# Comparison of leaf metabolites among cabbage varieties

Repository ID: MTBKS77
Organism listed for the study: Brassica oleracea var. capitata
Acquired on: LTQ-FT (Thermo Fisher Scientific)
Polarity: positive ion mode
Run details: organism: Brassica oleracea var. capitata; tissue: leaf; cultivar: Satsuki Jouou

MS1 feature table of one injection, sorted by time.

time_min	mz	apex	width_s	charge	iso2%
35.51	379.046	6.8e3	18	-	-
35.54	834.521	1.9e4	37	-	-
35.54	315.092	1.7e4	14	-	-
35.58	726.376	1.1e4	58	-	-
35.58	709.446	7.7e3	31	-	-
35.58	540.622	5.5e3	16	-	-
35.61	308.000	1.5e4	13	-	-
35.61	379.029	1.3e4	41	-	-
35.64	315.093	1.9e4	25	-	-
35.64	811.903	1.2e4	54	-	-
35.67	551.351	3.0e4	35	-	-
35.67	309.997	1.6e4	19	-	-
35.70	695.464	1.4e4	58	-	-
35.70	198.185	1.4e4	41	-	-
35.70	239.212	7.7e3	43	-	-
35.70	378.018	5.1e3	14	-	-
35.74	378.039	5.3e4	21	-	-
35.74	249.206	1.8e4	14	-	-
35.74	1104.704	1.2e4	82	-	-
35.74	836.537	1.1e4	59	-	-
35.77	540.928	1.3e4	20	-	-
35.80	381.035	3.9e4	20	1	-
35.80	610.274	2.0e4	61	-	-
35.80	545.943	1.1e4	37	-	-
35.80	810.453	1.1e4	74	2	-
35.83	609.302	2.9e4	928	-	-
35.83	382.029	2.6e4	19	-	-
35.83	223.566	1.1e4	16	-	-
35.83	345.282	7.5e3	14	-	-
35.87	727.329	8.5e3	62	-	-
35.90	608.267	1.4e4	57	-	-
35.90	379.044	9.8e3	41	-	-
35.90	343.266	6.7e3	49	-	-
35.93	249.206	2.1e4	10	-	-
35.93	843.454	1.3e4	29	-	-
35.93	694.369	8.9e3	8	-	-
35.96	224.185	1.1e4	39	-	-
36.00	382.029	3.0e4	15	-	-
36.00	223.562	7.5e3	10	-	-
36.00	726.390	6.9e3	23	-	-
36.03	249.206	2.8e4	10	-	-
36.03	1118.764	1.2e4	35	-	-
36.03	728.365	1.2e4	33	-	-
36.03	1118.796	7.2e3	27	-	-
36.03	311.994	6.0e3	23	-	-
36.06	315.092	1.8e4	38	-	-
36.06	223.559	7.6e3	30	-	-
36.09	309.997	1.6e4	23	-	-
36.09	1146.752	1.3e4	19	-	-
36.09	469.347	8.4e3	37	-	-
36.09	725.496	8.1e3	13	-	-
36.13	376.043	4.9e4	15	-	-
36.13	727.510	1.4e4	35	-	-
36.13	811.440	4.5e3	15	-	-
36.13	470.343	4.5e3	17	-	-
36.16	1218.773	1.1e4	10	-	-
36.16	631.396	8.2e3	39	-	-
36.19	612.289	9.5e3	15	-	-
36.19	834.405	7.4e3	25	-	-
36.19	781.557	7.1e3	13	-	-
36.22	551.351	3.8e4	21	-	-
36.25	267.235	9.9e3	32	-	-
36.29	382.029	2.1e4	11	-	-
36.29	540.928	8.5e3	30	-	-
36.29	833.473	8.3e3	49	-	-
36.29	377.046	8.1e3	19	-	-
36.29	1134.745	7.7e3	33	-	-
36.32	324.207	9.7e3	17	-	-
36.32	378.018	6.1e3	13	-	-
36.35	381.035	3.7e4	57	-	-
36.35	664.490	1.4e4	101	-	-
36.35	389.111	9.1e3	18	-	-
36.38	470.357	3.2e4	81	-	-
36.38	810.956	9.5e3	9	-	-
36.38	540.621	7.8e3	11	-	-
36.42	266.231	4.4e4	24	-	-
36.42	266.236	7.7e3	9	-	-
36.45	432.238	2.1e4	8	-	-
36.45	266.235	1.8e4	19	-	-
36.45	850.544	1.7e4	103	1	-
36.45	224.185	1.2e4	16	-	-
36.47	790.379	4.9e4	7	1	-
36.47	376.042	4.7e4	31	-	-
36.47	764.207	4.3e4	10	1	-
36.47	995.453	4.0e4	12	1	-
36.47	387.177	3.5e4	13	-	-
36.47	418.222	2.9e4	10	-	-
36.47	621.353	2.7e4	12	-	-
36.47	404.196	2.3e4	12	-	-
36.47	404.211	2.0e4	10	-	-
36.50	266.228	2.3e4	18	-	-
36.50	834.521	2.0e4	54	-	-
36.50	811.309	1.6e4	11	-	-
36.50	540.604	1.4e4	18	-	-
36.53	833.499	7.8e3	22	-	-
36.56	271.188	2.1e4	10	-	-
36.56	1124.605	1.4e4	18	-	-
36.56	249.201	1.1e4	17	-	-
36.58	710.483	1.9e4	74	-	-
36.64	253.093	3.5e4	10	-	-
36.64	308.000	2.1e4	54	-	-
36.67	506.175	3.0e4	12	-	-
36.67	309.997	2.6e4	25	-	-
36.67	1101.620	2.1e4	25	-	-
36.67	223.560	1.1e4	17	-	-
36.69	811.401	3.3e4	50	-	-
36.69	379.034	2.4e4	29	-	-
36.69	294.109	1.8e4	12	-	-
36.72	382.029	3.1e4	34	-	-
36.72	1085.592	2.5e4	10	-	-
36.72	253.072	2.0e4	13	-	-
36.78	818.914	2.0e4	10	-	-
36.81	255.093	1.6e4	15	-	-
36.86	1495.759	2.0e4	192	-	-
36.89	495.114	1.6e4	45	-	-
36.89	1119.767	1.1e4	9	-	-
36.92	470.357	3.2e4	78	-	-
36.95	610.274	1.8e4	21	-	-
36.95	380.038	1.6e4	39	-	-
36.95	610.210	9.0e3	23	-	-
36.98	709.466	8.0e3	12	-	-
37.01	376.042	4.8e4	16	-	-
37.04	545.943	1.4e4	15	-	-
37.04	833.500	8.1e3	18	-	-
37.04	235.185	6.2e3	48	-	-
37.07	1124.722	1.0e4	20	-	-
37.13	382.029	2.7e4	22	-	-
37.13	249.206	2.0e4	11	-	-
37.13	554.175	1.2e4	20	-	-
37.16	476.262	1.5e4	7	-	-
37.16	609.236	9.0e3	27	-	-
37.16	378.017	5.6e3	9	-	-
37.19	378.039	5.2e4	20	-	-
37.19	308.000	2.0e4	17	-	-
37.19	540.604	1.5e4	28	-	-
37.19	812.416	1.4e4	15	-	-
37.19	810.453	9.0e3	40	2	-
37.19	540.622	6.4e3	13	-	-
37.22	833.473	7.5e3	33	-	-
37.25	541.281	3.7e4	110	-	-
37.25	810.436	1.7e4	124	1	-
37.25	611.263	8.8e3	22	-	-
37.25	715.456	8.2e3	19	-	-
37.28	381.035	4.1e4	43	-	-
37.28	551.853	2.4e4	139	-	-
37.31	224.185	1.5e4	35	-	-
37.31	852.561	1.2e4	45	-	-
37.31	1119.767	9.6e3	47	-	-
37.31	607.227	5.5e3	15	-	-
37.34	376.043	5.0e4	9	-	-
37.34	625.275	2.3e4	388	-	-
37.34	249.206	2.0e4	11	-	-
37.34	540.959	9.4e3	17	-	-
37.37	727.329	9.8e3	69	-	-
37.37	198.185	8.9e3	26	-	-
37.37	376.021	8.6e3	53	-	-
37.41	469.347	8.9e3	44	-	-
37.41	1118.791	8.8e3	19	-	-
37.44	608.267	1.2e4	69	-	-
37.44	834.406	1.1e4	17	-	-
37.44	835.518	1.0e4	13	-	-
37.44	223.561	1.0e4	17	-	-
37.44	253.088	8.2e3	11	-	-
37.47	695.464	2.0e4	36	-	-
37.47	308.000	1.8e4	11	-	-
37.47	1146.754	1.3e4	23	-	-
37.47	595.287	1.2e4	13	-	-
37.47	597.487	1.2e4	15	-	-
37.50	378.040	4.9e4	15	-	-
37.50	1101.765	7.6e3	28	-	-
37.53	710.472	7.3e3	17	-	-
37.53	612.313	7.2e3	13	-	-
37.53	239.212	6.4e3	11	-	-
37.53	266.236	4.5e3	9	-	-
37.56	518.333	2.6e4	9	-	-
37.56	249.206	2.2e4	34	-	-
37.56	664.490	1.3e4	15	-	-
37.56	1124.721	9.6e3	15	-	-
37.56	376.288	7.5e3	22	-	-
37.59	327.271	1.3e4	11	-	-
37.59	811.880	8.2e3	11	-	-
37.59	470.341	7.7e3	11	-	-
37.62	266.232	5.3e4	77	-	-
37.62	540.604	1.7e4	19	-	-
37.62	389.111	1.3e4	48	-	-
37.62	612.288	1.2e4	39	-	-
37.69	308.000	2.2e4	15	-	-
37.72	541.281	3.1e4	40	-	-
37.72	610.274	2.0e4	27	-	-
37.72	315.093	1.7e4	19	-	-
37.72	469.338	6.6e3	36	-	-
37.75	463.130	1.4e4	69	-	-
37.78	267.236	9.3e3	21	-	-
37.78	810.955	8.8e3	61	-	-
37.81	341.250	1.0e4	17	-	-
37.81	266.228	9.4e3	25	-	-
37.85	1119.650	1.8e4	179	-	-
37.85	640.285	9.6e3	13	-	-
37.88	609.291	5.1e4	1266	-	-
37.88	308.000	2.0e4	19	-	-
37.88	1104.705	1.3e4	12	-	-
37.88	707.433	8.0e3	42	-	-
37.88	710.452	7.5e3	13	-	-
37.88	559.341	7.3e3	23	-	-
37.91	382.029	2.9e4	36	-	-
37.91	338.341	1.7e4	31	-	-
37.91	812.417	1.3e4	61	-	-
37.91	573.487	7.9e3	23	-	-
37.94	843.454	1.0e4	29	-	-
37.97	449.265	1.6e4	17	-	-
37.97	599.409	1.5e4	13	-	-
37.97	697.481	1.3e4	21	-	-
37.97	811.902	1.2e4	27	-	-
37.97	610.210	1.1e4	62	-	-
37.97	1118.797	1.0e4	19	-	-
37.97	1139.568	7.4e3	17	-	-
38.01	811.876	6.8e3	15	-	-
38.04	780.554	1.4e4	42	-	-
38.04	1102.767	7.4e3	29	-	-
38.07	254.089	1.4e4	19	-	-
38.07	545.943	1.2e4	46	-	-
38.07	609.236	7.3e3	38	-	-
38.10	696.416	1.4e4	8	-	-
38.10	715.454	1.3e4	36	-	-
38.10	726.390	9.3e3	46	-	-
38.10	1125.617	8.8e3	15	-	-
38.10	541.262	5.7e3	10	-	-
38.13	679.389	2.4e4	8	-	-
38.13	308.000	2.1e4	13	-	-
38.13	819.417	8.5e3	17	-	-
38.13	710.471	7.6e3	25	-	-
38.20	249.206	2.0e4	17	-	-
38.20	380.038	1.8e4	32	-	-
38.20	540.928	1.5e4	25	-	-
38.23	726.346	1.4e4	15	-	-
38.23	726.493	1.0e4	17	-	-
38.26	612.289	1.2e4	17	-	-
38.29	379.044	1.2e4	34	-	-
38.32	641.270	1.6e4	125	-	-
38.32	725.495	1.2e4	44	-	-
38.32	609.235	7.1e3	31	-	-
38.36	818.412	2.3e4	63	-	-
38.36	382.030	2.3e4	8	-	-
38.36	728.366	1.4e4	118	-	-
38.36	694.452	9.4e3	33	-	-
38.36	1123.749	7.6e3	14	-	-
38.39	338.341	2.6e4	21	-	-
38.39	1124.752	1.0e4	29	-	-
38.42	223.564	1.3e4	27	-	-
38.42	810.454	8.6e3	130	-	-
38.42	469.339	8.6e3	35	-	-
38.42	811.873	7.9e3	14	-	-
38.45	1102.739	1.3e4	17	-	-
38.45	835.518	1.2e4	92	-	-
38.49	1125.602	7.0e3	29	-	-
38.52	480.157	9.1e3	59	-	-
38.52	253.088	6.8e3	17	-	-
38.55	235.185	8.9e3	84	-	-
38.58	309.997	1.8e4	34	-	-
38.58	609.412	8.5e3	29	-	-
38.58	383.366	6.3e3	11	-	-
38.58	711.488	6.0e3	8	-	-
38.61	376.043	5.3e4	11	-	-
38.61	551.351	3.7e4	48	-	-
38.61	308.000	2.2e4	54	-	-
38.61	612.289	8.2e3	8	-	-
38.64	249.206	1.9e4	27	-	-
38.64	540.622	8.1e3	52	-	-
38.64	709.497	7.7e3	19	-	-
38.68	224.185	1.5e4	25	-	-
38.68	266.228	7.3e3	54	-	-
38.68	376.021	7.0e3	69	-	-
38.71	338.341	3.7e4	21	-	-
38.71	380.037	1.9e4	19	-	-
38.77	381.035	3.9e4	48	-	-
38.77	309.997	2.0e4	35	-	-
38.77	495.114	1.8e4	60	-	-
38.77	378.017	1.0e4	88	-	-
38.77	469.339	9.7e3	61	-	-
38.77	727.329	9.1e3	67	-	-
38.77	657.264	6.9e3	15	-	-
38.81	470.357	3.5e4	166	-	-
38.81	726.377	1.1e4	58	-	-
38.81	610.211	9.3e3	54	-	-
38.81	726.473	7.5e3	23	-	-
38.84	541.615	1.1e4	27	-	-
38.84	1124.753	8.1e3	21	-	-
38.87	478.292	5.1e4	10	-	-
38.87	389.112	2.0e4	19	-	-
38.87	1118.794	9.3e3	12	-	-
38.87	376.287	8.7e3	42	-	-
38.87	694.452	8.3e3	15	-	-
38.87	198.185	7.1e3	17	-	-
38.87	223.564	6.4e3	17	-	-
38.90	834.503	7.2e3	25	-	-
38.93	628.194	1.4e4	25	-	-
38.93	377.046	1.1e4	27	-	-
38.93	612.289	1.1e4	84	-	-
38.93	381.025	8.7e3	35	-	-
38.97	540.604	1.6e4	27	-	-
38.97	810.954	7.9e3	25	-	-
38.97	727.492	5.5e3	15	-	-
39.00	608.267	1.1e4	15	-	-
39.00	253.088	4.6e3	17	-	-
39.03	253.086	4.0e4	23	-	-
39.03	339.345	1.4e4	21	-	-
39.03	715.454	9.5e3	17	-	-
39.06	833.473	1.3e4	86	-	-
39.09	1146.754	1.2e4	31	-	-
39.09	811.902	1.2e4	50	-	-
39.12	236.182	2.7e4	29	-	-
39.12	852.562	1.3e4	11	-	-
39.12	1139.572	7.9e3	15	-	-
39.12	1101.763	7.7e3	36	-	-
39.16	359.262	7.5e3	10	-	-
39.16	850.496	6.4e3	15	-	-
39.19	726.346	1.2e4	23	-	-
39.19	540.928	1.0e4	174	-	-
39.19	707.433	1.0e4	36	-	-
39.22	308.000	1.8e4	12	-	-
39.22	709.497	1.0e4	17	-	-
39.25	382.029	2.9e4	36	-	-
39.25	812.420	1.2e4	40	-	-
39.25	311.995	9.6e3	13	-	-
39.25	811.441	8.4e3	25	-	-
39.28	541.281	3.7e4	97	-	-
39.28	223.566	1.2e4	13	-	-
39.32	339.345	2.3e4	15	-	-
39.32	818.914	1.8e4	64	-	-
39.32	1124.755	7.7e3	17	-	-
39.35	610.210	9.1e3	54	-	-
39.35	1119.768	8.3e3	10	-	-
39.35	609.237	6.8e3	23	-	-
39.38	308.000	2.2e4	15	-	-
39.41	609.413	1.1e4	44	-	-
39.41	767.486	8.0e3	42	-	-
39.44	309.997	1.7e4	13	-	-
39.48	339.345	2.6e4	11	-	-
39.48	378.018	8.4e3	47	-	-
39.51	249.206	1.7e4	44	-	-
39.54	266.232	4.0e4	25	-	-
39.54	309.997	1.7e4	17	-	-
39.54	540.957	7.5e3	31	-	-
39.57	380.038	1.8e4	11	-	-
39.57	379.029	1.4e4	38	-	-
39.57	852.561	1.3e4	17	-	-
39.57	377.046	9.9e3	23	-	-
39.60	1121.731	1.6e4	78	-	-
39.60	236.185	1.3e4	9	-	-
39.60	378.048	7.9e3	76	-	-
39.60	834.503	6.8e3	15	-	-
39.64	339.345	3.0e4	15	-	-
39.64	672.467	1.1e4	17	-	-
39.64	339.337	5.7e3	19	-	-
39.67	834.407	1.0e4	21	-	-
39.73	327.271	1.8e4	10	-	-
39.76	308.000	2.4e4	15	-	-
39.79	1124.723	1.2e4	48	-	-
39.83	607.265	3.1e4	24	-	-
39.83	249.206	1.9e4	22	-	-
39.83	540.622	9.8e3	22	-	-
39.86	309.997	1.9e4	24	-	-
39.86	612.208	1.5e4	20	-	-
39.86	852.561	1.1e4	27	-	-
39.86	1119.767	9.4e3	39	-	-
39.86	609.314	9.0e3	24	-	-
39.86	376.287	8.7e3	68	-	-
39.88	339.345	4.0e4	11	-	-
39.88	551.351	3.9e4	109	-	-
39.88	380.037	2.1e4	13	-	-
39.88	640.285	1.2e4	28	-	-
39.88	343.266	1.1e4	54	-	-
39.88	728.366	8.4e3	35	-	-
39.91	266.232	4.2e4	25	-	-
39.91	341.250	1.2e4	25	-	-
39.91	726.391	8.0e3	30	-	-
39.91	1125.558	6.2e3	16	-	-
39.91	707.450	6.1e3	12	-	-
39.94	694.452	1.3e4	14	-	-
39.94	520.348	1.2e4	12	-	-
39.94	235.186	8.8e3	63	-	-
39.97	836.537	1.4e4	67	-	-
39.97	377.046	9.1e3	19	-	-
40.00	726.344	8.4e3	14	-	-
40.00	727.329	7.9e3	30	-	-
40.03	382.029	3.0e4	42	-	-
40.03	541.281	2.6e4	28	-	-
40.06	710.450	1.0e4	41	-	-
40.06	726.472	9.8e3	51	-	-
40.06	611.262	8.3e3	7	-	-
40.06	375.931	5.2e3	18	-	-
40.09	338.345	1.3e4	18	-	-
40.09	266.228	6.4e3	38	-	-
40.12	339.345	4.2e4	14	-	-
40.12	834.521	3.2e4	313	-	-
40.12	540.604	1.4e4	21	-	-
40.12	697.480	1.1e4	81	-	-
40.12	780.557	1.1e4	42	-	-
40.15	379.044	1.1e4	18	-	-
40.15	610.305	1.0e4	38	-	-
